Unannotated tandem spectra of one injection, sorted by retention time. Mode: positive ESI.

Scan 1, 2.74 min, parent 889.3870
mz,intensity
253.0903,100
195.0367,30
889.3834,25
695.3553,22
59.0629,7

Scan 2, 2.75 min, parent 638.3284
mz,intensity
582.2457,100
526.1809,25
581.2410,15
525.1816,8
337.0237,7
393.0848,6
621.3098,5
394.0899,5
470.1192,4

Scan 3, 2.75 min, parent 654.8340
mz,intensity
637.3041,100
638.3085,61
581.2422,58
582.2464,23
525.1801,18
337.0235,7
393.0863,6
526.1838,5

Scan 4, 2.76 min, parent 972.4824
mz,intensity
637.3049,100
654.3282,22
581.2429,19
972.4843,16

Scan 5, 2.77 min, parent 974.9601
mz,intensity
637.3026,100
659.2877,75
974.9586,41
654.3298,16
581.2346,14
638.3030,8
581.2642,6
639.3085,6

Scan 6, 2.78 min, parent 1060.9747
mz,intensity
637.3043,100
831.3389,62
195.0357,40
654.3293,24
637.2759,22
581.2411,20
831.2840,18
831.3138,18
1042.7954,9
831.3696,8
637.3623,6
116.9674,5

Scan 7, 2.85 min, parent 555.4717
mz,intensity
555.4725,100
372.1017,30
356.0670,20
59.0619,18
371.1019,12
355.0692,11
268.0001,5
497.2846,5
281.0498,5
538.1489,5
282.0545,5
223.0583,5
495.2124,5
409.2748,4
224.0655,4
207.0294,4
391.2541,3
390.9771,3
495.1904,3
223.0716,3
195.0362,3
390.9619,3
356.0921,2
73.0497,2
538.1816,2
501.4568,2
297.0811,2
267.0098,2

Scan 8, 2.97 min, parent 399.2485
mz,intensity
338.9696,100
399.2438,91
256.9629,61
299.1616,37
381.3130,20
199.0724,17
274.9740,11
356.9750,9
296.3008,8
381.3214,8
274.9909,7
214.9535,7
382.2768,5
243.0966,5
59.0634,4
180.9762,4

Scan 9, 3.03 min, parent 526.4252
mz,intensity
526.4300,100
327.2021,46
509.4064,13
133.0823,9
89.0611,6
177.1109,5
133.0964,4
508.4111,3
309.2198,2
184.0771,2

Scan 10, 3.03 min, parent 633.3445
mz,intensity
616.1781,100
633.3423,59
571.1810,16
498.1419,11
560.1507,8
59.0632,8
491.2277,8
557.1642,7
615.1563,5

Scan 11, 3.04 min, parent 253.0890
mz,intensity
195.0359,100
116.9684,72
59.0630,37
253.0910,10
134.9792,5

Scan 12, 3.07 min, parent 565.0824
mz,intensity
371.0544,100
195.0349,21
329.0083,10
565.0831,7
310.9961,6
268.9483,4

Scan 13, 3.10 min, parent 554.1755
mz,intensity
371.1015,100
355.0700,71
223.0639,28
281.0503,24
554.1776,22
266.9982,18
207.0321,11
537.1512,8
297.0811,5
341.0203,4

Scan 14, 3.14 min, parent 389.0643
mz,intensity
195.0363,100
116.9686,30
371.0549,21
389.0665,8
134.9787,5

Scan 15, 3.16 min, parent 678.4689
mz,intensity
678.4691,100
184.0719,28
618.1786,25
617.1927,3
559.1614,1
676.3448,1

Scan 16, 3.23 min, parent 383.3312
mz,intensity
323.2257,100
383.3306,79
341.2375,13

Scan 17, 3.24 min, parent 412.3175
mz,intensity
218.0216,100
217.0192,86
352.3105,19
275.2599,16
232.9821,13
330.2453,8
100.1123,8
412.3114,7
293.0149,6
149.0207,5
293.0013,4
394.3720,4

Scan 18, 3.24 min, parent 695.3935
mz,intensity
351.3117,100
411.0409,37
580.5397,32
217.0164,25
635.4787,10
59.0632,8
329.2373,6
635.3594,6
580.5695,6
184.0732,5

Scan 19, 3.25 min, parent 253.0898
mz,intensity
195.0365,100
116.9684,68
59.0631,37
134.9793,6
253.0915,6

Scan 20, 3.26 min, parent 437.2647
mz,intensity
437.2629,100
59.0624,52
256.9649,48
316.9862,26
243.0952,13
420.3502,13
113.1338,9
396.2454,8
314.9742,7
242.0862,6
420.3183,4
419.3553,4
152.0700,4

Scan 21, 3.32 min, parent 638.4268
mz,intensity
638.4236,100
59.0625,22
518.2642,11
578.2856,5
444.2566,4
293.0022,3
219.1737,2
518.2244,2
517.2524,2
636.3810,2
232.9856,2
504.2524,2
582.2551,1

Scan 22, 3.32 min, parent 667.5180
mz,intensity
667.5197,100
323.2253,54
607.4944,40
309.2117,19
383.2479,6
341.2367,5
88.0747,3
324.2314,3

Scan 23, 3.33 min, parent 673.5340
mz,intensity
329.2430,100
673.5361,48
367.2801,18
613.5181,6

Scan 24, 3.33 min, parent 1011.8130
mz,intensity
667.5168,100
1011.8070,76
727.5349,11
951.8157,9
309.2083,6
951.7210,6
383.2437,4
401.2644,4

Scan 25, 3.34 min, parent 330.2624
mz,intensity
149.0232,100
91.0538,65
313.1416,55
295.2231,39
277.2115,33
205.0835,20
313.1651,16
205.0994,12
121.0263,8
295.2625,7
225.1492,6
183.1379,5
267.2347,5
139.1169,4
81.0714,4

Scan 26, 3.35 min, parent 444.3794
mz,intensity
444.3784,100
59.0627,74
324.2307,14
323.2232,4
384.2473,4

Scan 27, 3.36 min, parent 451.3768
mz,intensity
451.3773,100
59.0628,38
389.2612,17
195.0365,15
195.0461,9
434.2102,9
330.9550,8
390.9637,6
257.3042,6
366.1101,6
253.0972,6
315.2326,6
398.3219,5
390.9854,5
116.9651,4
217.0117,4
374.0902,4
196.0446,3
369.2818,2
257.1560,2
104.9884,2
97.0659,2

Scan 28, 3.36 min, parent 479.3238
mz,intensity
479.3215,100
59.0622,30
195.0348,11
314.9869,8
461.3822,7
461.4081,5
323.2308,4
309.2145,4
443.3784,3
285.1900,3
443.3437,2
396.9879,2
176.0789,2
415.3736,2
425.3700,2
100.1132,2
333.0136,2
116.9715,1

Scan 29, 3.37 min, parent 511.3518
mz,intensity
511.3557,100
390.9868,44
59.0624,36
390.9644,27
450.9912,16
217.0137,13
493.4147,7
304.8565,7
390.8953,6
317.1624,6
195.0407,5
455.1217,5
232.9752,5
348.9035,5
317.1253,4
306.8657,4
306.8830,4
184.0722,4
217.0279,4
451.3704,3
317.1976,3
184.0820,2

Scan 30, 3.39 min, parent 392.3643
mz,intensity
59.0627,100
392.3655,58
149.0226,42
271.9439,20
234.2070,16
150.0232,14
195.0448,13
113.0629,11
167.0273,10
332.3107,6
280.1492,6

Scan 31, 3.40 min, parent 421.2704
mz,intensity
421.2646,100
169.0274,99
257.0018,27
113.0015,22
256.9656,13
88.0758,12
198.9577,11
275.0204,11
356.9790,9
316.9648,9
338.9614,6
149.0295,6
321.1483,6
195.0399,5

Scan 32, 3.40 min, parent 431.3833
mz,intensity
237.0829,100
195.0360,66
116.9689,17
431.3896,11
161.0345,7
228.1951,6

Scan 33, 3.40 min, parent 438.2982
mz,intensity
421.2685,100
169.0261,87
438.2941,18
113.0002,16
239.1524,13
421.3522,5

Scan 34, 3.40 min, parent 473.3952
mz,intensity
279.0929,100
195.0353,56
237.0876,54
473.3967,49
88.0756,46
116.9681,14
195.0544,11
373.1603,10

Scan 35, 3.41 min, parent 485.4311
mz,intensity
485.4295,100
100.1137,50
326.2862,10
427.0069,7
324.2320,7
195.0307,7
326.3030,7
323.2433,7
384.2531,5
83.0895,5
324.2121,5
291.2274,5
305.2420,3

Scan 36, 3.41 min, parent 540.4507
mz,intensity
540.4495,100
327.2069,24
523.4095,17
327.1885,11
195.0321,10
133.0890,7
89.0622,7
251.2021,6
523.4373,5
235.0887,4
191.1075,4
265.1805,3
505.4307,3
117.0383,3
177.1074,3
177.1169,3
253.1064,3
59.0618,3
505.4830,2
236.1557,1

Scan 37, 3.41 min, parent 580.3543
mz,intensity
195.0358,100
580.3602,19
116.9687,11
100.1138,8
562.4579,4

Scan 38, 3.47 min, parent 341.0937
mz,intensity
341.0965,100
59.0673,7
59.0622,7
167.0877,6
158.9026,6
152.0644,6
259.0776,2
179.1551,2
65.0405,1

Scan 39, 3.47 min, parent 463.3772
mz,intensity
463.3835,100
445.3683,79
177.0934,25
399.3682,24
417.3909,14
203.1068,12
403.3551,11
389.3176,9
417.3688,8
181.0852,7
427.3421,7
383.3342,5
347.2512,5
139.0739,4
428.3339,4
427.3734,4
219.1417,4
207.1003,4
203.1331,4
333.2501,3
171.1086,3
165.0476,3
291.2397,3

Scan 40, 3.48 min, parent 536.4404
mz,intensity
478.3838,100
536.4371,68
460.3698,40
281.0489,15
59.0641,13
415.0293,9
519.3259,9
176.0690,9
195.0352,8
414.3665,8
442.3608,7
460.3962,6
478.2180,4

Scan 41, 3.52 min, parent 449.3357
mz,intensity
449.3306,100
59.0622,88
195.0384,16
255.1815,7
389.0555,7
241.0673,4
116.9692,4

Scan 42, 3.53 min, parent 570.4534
mz,intensity
570.4571,100
371.2310,23
535.4666,11
553.4415,9
133.0846,9
517.4702,6
499.4462,6
553.4751,5
459.0242,5
327.2012,4
489.4547,4
195.0351,4
489.4715,3
517.4523,3
89.0609,3
499.4848,2
489.4909,2
568.6320,2
435.3989,2
59.0617,1
553.3907,1
535.4324,1
177.1064,1
163.1463,1

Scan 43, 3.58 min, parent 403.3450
mz,intensity
385.3332,100
280.9258,32
342.9647,15
299.0079,13
195.0303,12
244.1924,11
342.9878,11
386.3231,10
209.2037,10
236.9334,10
119.0744,9
195.0630,9
239.0057,9
260.9541,8
59.0649,8
298.9449,7
238.9217,7
368.2920,7
228.1963,7
343.1686,7
297.0065,7
385.2586,6
368.2508,6
367.3448,6
109.0950,5

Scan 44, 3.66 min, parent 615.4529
mz,intensity
615.4543,100
580.3983,25
606.9427,7
598.5194,7
552.3887,6
281.2490,6
495.2281,5
282.2596,5
556.1746,5
580.5111,4
177.1111,4
557.1805,4
133.0859,3
385.3766,3
416.2639,3
598.4662,3
89.0612,3
562.3980,2
480.8042,2
317.2666,2
580.4935,2
415.2509,2
195.0297,2
429.3391,2
300.2662,2
556.1318,2
555.2753,2
606.9875,1

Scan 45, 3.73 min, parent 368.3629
mz,intensity
59.0623,100
368.3643,32
351.2319,21
149.0207,20
333.2921,17
333.1986,15
310.0496,13
195.0367,11
248.9482,10
221.0888,7
321.9972,5
278.0034,5
307.9811,5
220.0200,4

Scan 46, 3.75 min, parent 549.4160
mz,intensity
549.4181,100
540.9073,32
133.0872,11
489.2473,7
195.0336,7
414.7652,6
177.1124,6
532.4396,5
309.1911,4
221.1392,4
89.0625,4
385.3699,4
547.3162,4
341.3470,4
531.4376,3
377.1079,3
317.1091,3
540.8821,3
353.2336,3
406.2429,2
514.4249,2
199.1260,2
445.2446,2
406.2819,2
327.3188,1
532.3813,1
532.4073,1
489.0715,1

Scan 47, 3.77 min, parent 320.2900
mz,intensity
320.2921,100
200.0209,23
303.2141,21
158.9950,20
140.0162,20
195.0301,16
98.9755,14
303.2473,7
285.2402,6
126.1005,4
259.8746,4
249.1734,4
113.0609,2
279.1072,2
260.0851,2
218.9967,2
196.0339,2

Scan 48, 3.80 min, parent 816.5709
mz,intensity
816.5732,100
798.5600,15
184.0730,15
716.4810,2
522.3685,1
813.9460,1
124.9991,1

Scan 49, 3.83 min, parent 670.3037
mz,intensity
653.2814,100
597.2199,28
670.3025,12
541.1498,9
541.1857,6

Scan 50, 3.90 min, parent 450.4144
mz,intensity
347.3168,100
433.3910,23
450.4084,21
59.0622,17
151.0967,13
433.3715,13
433.2001,12
89.0616,12
341.0537,10
329.3123,9
285.2961,6
266.9983,6
433.1449,6
433.3228,5
329.2982,5
415.3568,4
341.0717,4

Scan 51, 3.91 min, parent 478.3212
mz,intensity
284.2947,100
195.0356,29
478.3227,19
460.3787,8
88.0761,8
436.1849,7
311.2917,4
229.0088,4

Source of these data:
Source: Homo sapiens
This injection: clinical group: treatment-resistant depression; time: about 3 weeks, before tenth ECT; method: QTOF positive mode; treatment: electroconvulsive therapy; material: blood plasma
Data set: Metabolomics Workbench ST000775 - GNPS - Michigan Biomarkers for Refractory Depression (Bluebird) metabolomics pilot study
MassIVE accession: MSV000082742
